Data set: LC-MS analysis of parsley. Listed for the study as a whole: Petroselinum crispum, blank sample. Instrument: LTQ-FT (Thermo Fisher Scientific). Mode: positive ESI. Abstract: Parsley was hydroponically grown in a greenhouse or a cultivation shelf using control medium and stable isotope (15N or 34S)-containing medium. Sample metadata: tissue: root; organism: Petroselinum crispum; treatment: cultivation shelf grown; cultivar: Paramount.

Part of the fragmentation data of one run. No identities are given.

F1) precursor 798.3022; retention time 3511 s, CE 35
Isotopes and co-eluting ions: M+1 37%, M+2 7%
m/z: 576.2820 | intensity: 11,
m/z: 651.3525 | intensity: 65,
m/z: 668.7283 | intensity: 4,
m/z: 669.4019 | intensity: 11,
m/z: 705.4474 | intensity: 7,
m/z: 736.5238 | intensity: 6,
m/z: 780.3853 | intensity: 100

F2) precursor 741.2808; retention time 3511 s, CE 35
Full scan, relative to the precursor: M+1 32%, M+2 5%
m/z: 275.2130 | intensity: 8,
m/z: 379.0607 | intensity: 11,
m/z: 396.2919 | intensity: 15,
m/z: 525.3159 | intensity: 4,
m/z: 565.3640 | intensity: 4,
m/z: 566.3558 | intensity: 7,
m/z: 576.4008 | intensity: 10,
m/z: 577.3912 | intensity: 5,
m/z: 594.3679 | intensity: 100,
m/z: 595.3266 | intensity: 12,
m/z: 612.2588 | intensity: 28,
m/z: 723.3256 | intensity: 71,
m/z: 724.3723 | intensity: 13

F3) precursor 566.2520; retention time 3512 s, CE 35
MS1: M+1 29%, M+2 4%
m/z: 241.2499 | intensity: 4,
m/z: 271.0847 | intensity: 8,
m/z: 273.2181 | intensity: 5,
m/z: 370.1741 | intensity: 7,
m/z: 401.3071 | intensity: 5,
m/z: 419.2307 | intensity: 35,
m/z: 436.2722 | intensity: 5,
m/z: 473.4098 | intensity: 23,
m/z: 490.2510 | intensity: 4,
m/z: 504.3721 | intensity: 11,
m/z: 530.3987 | intensity: 6,
m/z: 548.2922 | intensity: 100

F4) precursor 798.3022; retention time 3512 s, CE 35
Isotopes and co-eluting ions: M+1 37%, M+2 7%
m/z: 377.2427 | intensity: 4,
m/z: 576.3785 | intensity: 10,
m/z: 651.4117 | intensity: 67,
m/z: 652.3804 | intensity: 11,
m/z: 669.3611 | intensity: 14,
m/z: 705.3687 | intensity: 7,
m/z: 780.4019 | intensity: 100,
m/z: 781.4236 | intensity: 22

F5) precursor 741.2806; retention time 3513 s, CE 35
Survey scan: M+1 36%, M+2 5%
m/z: 275.2265 | intensity: 8,
m/z: 307.1439 | intensity: 5,
m/z: 379.1583 | intensity: 10,
m/z: 396.2338 | intensity: 20,
m/z: 525.2415 | intensity: 6,
m/z: 566.3312 | intensity: 8,
m/z: 576.3614 | intensity: 11,
m/z: 577.4145 | intensity: 4,
m/z: 594.3455 | intensity: 100,
m/z: 611.4687 | intensity: 7,
m/z: 612.3105 | intensity: 18,
m/z: 722.7725 | intensity: 15,
m/z: 723.5029 | intensity: 51

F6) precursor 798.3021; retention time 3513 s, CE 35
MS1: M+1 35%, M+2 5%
m/z: 576.2988 | intensity: 15,
m/z: 650.8179 | intensity: 5,
m/z: 651.4286 | intensity: 82,
m/z: 668.7377 | intensity: 4,
m/z: 669.4031 | intensity: 12,
m/z: 705.4493 | intensity: 9,
m/z: 779.8564 | intensity: 7,
m/z: 780.5081 | intensity: 100

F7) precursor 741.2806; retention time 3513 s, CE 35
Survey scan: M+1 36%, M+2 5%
m/z: 275.2408 | intensity: 9,
m/z: 307.2036 | intensity: 4,
m/z: 379.0865 | intensity: 10,
m/z: 396.2149 | intensity: 18,
m/z: 525.2889 | intensity: 5,
m/z: 566.4160 | intensity: 8,
m/z: 576.3638 | intensity: 10,
m/z: 577.4355 | intensity: 5,
m/z: 594.3138 | intensity: 100,
m/z: 595.3637 | intensity: 14,
m/z: 612.3192 | intensity: 24,
m/z: 723.3658 | intensity: 62,
m/z: 724.5003 | intensity: 10

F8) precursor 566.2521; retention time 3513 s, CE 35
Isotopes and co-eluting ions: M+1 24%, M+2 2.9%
m/z: 241.2050 | intensity: 7,
m/z: 271.1481 | intensity: 8,
m/z: 272.1825 | intensity: 5,
m/z: 273.2366 | intensity: 5,
m/z: 370.2350 | intensity: 9,
m/z: 401.2734 | intensity: 5,
m/z: 419.3055 | intensity: 42,
m/z: 436.2786 | intensity: 9,
m/z: 437.4176 | intensity: 5,
m/z: 473.3630 | intensity: 24,
m/z: 490.3293 | intensity: 5,
m/z: 504.3393 | intensity: 13,
m/z: 530.3297 | intensity: 5,
m/z: 548.3614 | intensity: 100

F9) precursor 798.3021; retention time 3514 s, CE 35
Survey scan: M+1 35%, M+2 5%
m/z: 377.2119 | intensity: 4,
m/z: 576.3220 | intensity: 9,
m/z: 651.4100 | intensity: 79,
m/z: 652.4240 | intensity: 6,
m/z: 669.3741 | intensity: 15,
m/z: 705.3981 | intensity: 7,
m/z: 780.4089 | intensity: 100,
m/z: 781.4172 | intensity: 12

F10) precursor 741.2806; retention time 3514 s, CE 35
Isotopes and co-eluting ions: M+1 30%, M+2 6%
m/z: 275.2543 | intensity: 8,
m/z: 307.1731 | intensity: 5,
m/z: 379.0801 | intensity: 11,
m/z: 396.2856 | intensity: 19,
m/z: 525.3455 | intensity: 4,
m/z: 566.3331 | intensity: 8,
m/z: 576.3017 | intensity: 11,
m/z: 594.3375 | intensity: 100,
m/z: 611.5320 | intensity: 6,
m/z: 612.3574 | intensity: 18,
m/z: 722.9170 | intensity: 19,
m/z: 723.5385 | intensity: 48

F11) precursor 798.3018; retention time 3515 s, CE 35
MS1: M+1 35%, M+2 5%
m/z: 576.4038 | intensity: 13,
m/z: 651.3843 | intensity: 92,
m/z: 669.4127 | intensity: 13,
m/z: 705.4639 | intensity: 7,
m/z: 780.3787 | intensity: 100

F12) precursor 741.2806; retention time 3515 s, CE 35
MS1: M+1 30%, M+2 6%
m/z: 275.2133 | intensity: 8,
m/z: 307.1235 | intensity: 4,
m/z: 379.1419 | intensity: 9,
m/z: 396.2009 | intensity: 19,
m/z: 525.3260 | intensity: 5,
m/z: 566.3875 | intensity: 7,
m/z: 576.4108 | intensity: 11,
m/z: 577.3669 | intensity: 4,
m/z: 594.3820 | intensity: 100,
m/z: 595.3380 | intensity: 10,
m/z: 612.2423 | intensity: 25,
m/z: 723.3639 | intensity: 61,
m/z: 724.4700 | intensity: 7
